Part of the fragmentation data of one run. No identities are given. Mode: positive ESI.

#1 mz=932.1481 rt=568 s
| m/z | rel. int. |
|---|---|
| 175.1321 | 3 |
| 233.1786 | 3 |
| 313.1958 | 2 |
| 429.2895 | 2 |
| 447.2892 | 3 |
| 499.3719 | 2 |
| 505.3287 | 5 |
| 563.3702 | 2 |
| 589.3822 | 2 |
| 589.4383 | 3 |
| 590.4535 | 3 |
| 621.4200 | 5 |
| 677.4299 | 2 |
| 679.4659 | 2 |
| 737.4886 | 2 |
| 738.5017 | 3 |
| 777.5324 | 2 |
| 796.5501 | 2 |
| 844.0601 | 2 |
| 845.5277 | 2 |
| 853.5762 | 3 |
| 854.5666 | 3 |
| 854.7117 | 2 |
| 880.2661 | 6 |
| 880.6129 | 2 |
| 880.9152 | 2 |
| 901.5857 | 4 |
| 911.6282 | 4 |
| 928.1715 | 3 |
| 928.6617 | 4 |
| 929.1744 | 19 |
| 929.6733 | 24 |
| 930.1678 | 15 |
| 930.5115 | 3 |
| 930.6336 | 21 |
| 932.1456 | 100 |

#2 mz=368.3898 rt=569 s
| m/z | rel. int. |
|---|---|
| 116.1102 | 2 |
| 208.0952 | 2 |
| 249.0628 | 2 |
| 314.0340 | 2 |
| 316.9489 | 2 |
| 359.9520 | 2 |
| 366.1402 | 41 |
| 368.3875 | 100 |

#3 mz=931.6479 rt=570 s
| m/z | rel. int. |
|---|---|
| 117.0876 | 2 |
| 139.0741 | 1 |
| 157.1215 | 1 |
| 175.1358 | 3 |
| 273.1829 | 1 |
| 291.2203 | 1 |
| 302.2212 | 1 |
| 447.2948 | 2 |
| 505.3314 | 3 |
| 563.3729 | 1 |
| 564.3792 | 1 |
| 621.4239 | 2 |
| 679.4651 | 4 |
| 680.4796 | 1 |
| 681.4745 | 1 |
| 737.5073 | 2 |
| 738.4937 | 1 |
| 764.5728 | 1 |
| 795.5443 | 2 |
| 796.5725 | 1 |
| 844.5533 | 1 |
| 845.0584 | 1 |
| 851.5580 | 1 |
| 853.5836 | 1 |
| 880.2845 | 1 |
| 880.5601 | 1 |
| 901.6150 | 1 |
| 911.6440 | 1 |
| 921.1420 | 1 |
| 927.7156 | 2 |
| 928.1532 | 3 |
| 928.6657 | 2 |
| 929.1698 | 17 |
| 929.6664 | 18 |
| 930.0403 | 1 |
| 931.6474 | 100 |

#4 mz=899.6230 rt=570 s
| m/z | rel. int. |
|---|---|
| 87.0433 | 69 |
| 115.0775 | 6 |
| 117.0908 | 20 |
| 203.1276 | 12 |
| 229.1471 | 8 |
| 371.2439 | 9 |
| 429.2835 | 6 |
| 591.3689 | 8 |
| 621.4130 | 6 |
| 707.4554 | 9 |
| 735.4799 | 8 |
| 840.8932 | 6 |
| 841.5724 | 17 |
| 841.9235 | 25 |
| 842.2593 | 23 |
| 842.5855 | 13 |
| 842.9189 | 8 |
| 849.5807 | 7 |
| 850.0658 | 7 |
| 857.1293 | 6 |
| 878.5023 | 6 |
| 878.5963 | 29 |
| 879.0980 | 44 |
| 879.5756 | 11 |
| 880.0869 | 10 |
| 880.6062 | 8 |
| 895.6163 | 10 |
| 896.6405 | 23 |
| 897.1422 | 10 |
| 897.3083 | 9 |
| 897.6473 | 17 |
| 897.7297 | 7 |
| 899.6212 | 100 |

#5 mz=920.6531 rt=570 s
| m/z | rel. int. |
|---|---|
| 81.0312 | 21 |
| 99.0805 | 21 |
| 101.0954 | 37 |
| 115.0750 | 20 |
| 117.0909 | 100 |
| 159.1355 | 21 |
| 175.1328 | 85 |
| 186.1240 | 28 |
| 215.1439 | 33 |
| 233.1755 | 47 |
| 244.1633 | 24 |
| 273.1853 | 68 |
| 291.2191 | 29 |
| 293.2055 | 18 |
| 302.2074 | 42 |
| 319.9375 | 20 |
| 331.2295 | 58 |
| 389.2486 | 21 |
| 418.3025 | 21 |
| 505.3369 | 23 |
| 563.3726 | 19 |
| 565.9623 | 26 |
| 621.4441 | 24 |
| 677.9753 | 67 |
| 679.4620 | 21 |
| 737.5159 | 27 |
| 789.9877 | 68 |
| 790.9891 | 21 |
| 795.5378 | 38 |
| 796.5403 | 20 |
| 916.1194 | 18 |
| 916.6165 | 68 |
| 917.1215 | 51 |
| 917.6264 | 35 |
| 918.9836 | 36 |
| 920.6508 | 31 |

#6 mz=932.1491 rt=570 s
| m/z | rel. int. |
|---|---|
| 99.0811 | 1 |
| 101.0675 | 1 |
| 117.0894 | 2 |
| 175.1323 | 1 |
| 233.1758 | 1 |
| 256.1698 | 1 |
| 302.2147 | 1 |
| 389.2515 | 1 |
| 447.2932 | 2 |
| 505.3384 | 2 |
| 563.3771 | 2 |
| 621.4187 | 2 |
| 679.4712 | 3 |
| 735.4945 | 1 |
| 737.5000 | 2 |
| 738.5089 | 1 |
| 795.5591 | 1 |
| 853.5965 | 1 |
| 880.2766 | 2 |
| 880.6111 | 2 |
| 880.9363 | 1 |
| 912.6382 | 1 |
| 921.6758 | 1 |
| 927.6814 | 1 |
| 928.1886 | 2 |
| 928.4906 | 1 |
| 928.6480 | 4 |
| 928.9536 | 1 |
| 929.0446 | 1 |
| 929.1709 | 18 |
| 929.4049 | 1 |
| 929.6675 | 19 |
| 930.1671 | 10 |
| 930.4937 | 2 |
| 930.6452 | 14 |
| 932.1486 | 100 |

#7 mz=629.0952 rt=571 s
| m/z | rel. int. |
|---|---|
| 116.0743 | 2 |
| 117.0893 | 5 |
| 175.1247 | 2 |
| 186.1240 | 2 |
| 233.1707 | 4 |
| 244.1722 | 2 |
| 247.8298 | 4 |
| 248.1675 | 3 |
| 267.1728 | 3 |
| 313.1958 | 2 |
| 317.1667 | 2 |
| 389.2577 | 3 |
| 409.2597 | 2 |
| 427.2664 | 2 |
| 447.2802 | 3 |
| 496.8391 | 3 |
| 505.3345 | 2 |
| 506.3445 | 3 |
| 563.3825 | 3 |
| 620.4238 | 2 |
| 621.4061 | 2 |
| 621.7711 | 2 |
| 625.4501 | 3 |
| 625.5049 | 17 |
| 626.5029 | 18 |
| 627.4537 | 3 |
| 627.5024 | 3 |
| 629.0973 | 100 |

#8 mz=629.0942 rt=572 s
| m/z | rel. int. |
|---|---|
| 81.0317 | 2 |
| 99.0806 | 2 |
| 117.0879 | 6 |
| 157.1038 | 2 |
| 175.1308 | 3 |
| 186.1252 | 3 |
| 215.1507 | 3 |
| 233.1719 | 2 |
| 247.8305 | 6 |
| 248.1668 | 2 |
| 267.1730 | 2 |
| 273.1860 | 2 |
| 305.8642 | 3 |
| 306.2156 | 2 |
| 317.1698 | 2 |
| 344.9078 | 2 |
| 351.2263 | 2 |
| 379.2397 | 2 |
| 383.2541 | 2 |
| 389.2547 | 3 |
| 409.2682 | 2 |
| 437.2809 | 2 |
| 438.2920 | 3 |
| 447.2888 | 3 |
| 467.8044 | 2 |
| 563.3849 | 3 |
| 621.4146 | 4 |
| 625.4037 | 2 |
| 625.4985 | 13 |
| 626.5039 | 11 |
| 627.1117 | 5 |
| 627.4600 | 2 |
| 627.4999 | 4 |
| 629.0948 | 100 |

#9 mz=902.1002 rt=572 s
| m/z | rel. int. |
|---|---|
| 87.0441 | 14 |
| 117.0905 | 3 |
| 145.0841 | 1 |
| 157.1213 | 2 |
| 200.0585 | 1 |
| 203.1232 | 2 |
| 311.1791 | 2 |
| 316.2166 | 3 |
| 341.1954 | 1 |
| 345.2318 | 2 |
| 399.2424 | 3 |
| 457.2789 | 1 |
| 459.2862 | 1 |
| 567.3460 | 2 |
| 778.5533 | 1 |
| 791.5123 | 1 |
| 815.0414 | 3 |
| 823.5450 | 2 |
| 841.9198 | 3 |
| 842.2654 | 3 |
| 849.5956 | 2 |
| 850.0882 | 2 |
| 878.5918 | 16 |
| 879.0925 | 13 |
| 879.5925 | 7 |
| 880.0935 | 3 |
| 899.1151 | 25 |
| 899.2789 | 4 |
| 899.5222 | 3 |
| 899.6219 | 30 |
| 899.9801 | 2 |
| 900.1276 | 17 |
| 902.0989 | 100 |

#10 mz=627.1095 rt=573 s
| m/z | rel. int. |
|---|---|
| 81.0330 | 15 |
| 117.0923 | 25 |
| 118.0924 | 6 |
| 157.1230 | 9 |
| 175.1320 | 6 |
| 186.1233 | 19 |
| 244.1679 | 6 |
| 247.8293 | 24 |
| 267.1801 | 11 |
| 267.8497 | 8 |
| 305.8692 | 11 |
| 306.2105 | 7 |
| 317.1678 | 10 |
| 345.2334 | 6 |
| 363.9118 | 9 |
| 371.2332 | 6 |
| 389.2505 | 21 |
| 438.2856 | 6 |
| 438.7842 | 6 |
| 447.2878 | 10 |
| 467.3096 | 7 |
| 505.3256 | 8 |
| 506.3430 | 7 |
| 525.3502 | 7 |
| 563.3732 | 8 |
| 621.4274 | 9 |
| 625.3984 | 8 |
| 625.5018 | 100 |
| 627.1032 | 6 |

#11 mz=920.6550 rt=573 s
| m/z | rel. int. |
|---|---|
| 87.0434 | 41 |
| 99.0799 | 41 |
| 101.0958 | 31 |
| 115.0734 | 37 |
| 117.0903 | 100 |
| 157.1233 | 33 |
| 175.1321 | 96 |
| 186.1227 | 73 |
| 206.1413 | 22 |
| 215.1453 | 35 |
| 233.1749 | 85 |
| 244.1654 | 50 |
| 273.1873 | 81 |
| 302.2100 | 43 |
| 302.7143 | 26 |
| 331.2290 | 47 |
| 331.7355 | 22 |
| 360.2507 | 28 |
| 389.2545 | 58 |
| 447.2954 | 58 |
| 505.3327 | 48 |
| 563.3793 | 38 |
| 564.3846 | 23 |
| 621.4205 | 62 |
| 677.9750 | 51 |
| 679.4611 | 47 |
| 737.5054 | 54 |
| 789.9903 | 45 |
| 795.5485 | 44 |
| 796.5518 | 26 |
| 853.5779 | 32 |
| 854.5942 | 22 |
| 911.6302 | 28 |
| 916.6258 | 41 |
| 917.1229 | 47 |
| 917.6334 | 43 |

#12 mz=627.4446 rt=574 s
| m/z | rel. int. |
|---|---|
| 101.0955 | 9 |
| 117.0916 | 42 |
| 157.1210 | 23 |
| 175.1339 | 18 |
| 215.1458 | 16 |
| 228.8207 | 11 |
| 233.1744 | 10 |
| 244.1674 | 12 |
| 247.8324 | 15 |
| 267.1778 | 22 |
| 273.1846 | 9 |
| 286.8621 | 11 |
| 305.8685 | 11 |
| 317.1733 | 37 |
| 380.2433 | 11 |
| 389.2515 | 19 |
| 445.2797 | 10 |
| 447.2968 | 20 |
| 487.3226 | 13 |
| 496.3307 | 15 |
| 505.3392 | 19 |
| 513.2576 | 12 |
| 563.3721 | 19 |
| 621.4204 | 22 |
| 625.4056 | 15 |
| 625.5052 | 100 |

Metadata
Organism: Homo sapiens
Acquired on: maXis
Study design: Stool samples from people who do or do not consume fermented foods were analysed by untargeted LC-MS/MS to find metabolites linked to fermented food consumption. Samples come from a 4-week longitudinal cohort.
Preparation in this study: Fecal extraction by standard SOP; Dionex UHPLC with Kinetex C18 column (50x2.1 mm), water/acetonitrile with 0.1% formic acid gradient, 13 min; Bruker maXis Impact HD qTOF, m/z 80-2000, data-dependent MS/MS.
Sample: material: feces
Data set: Danone fermentation study
Repository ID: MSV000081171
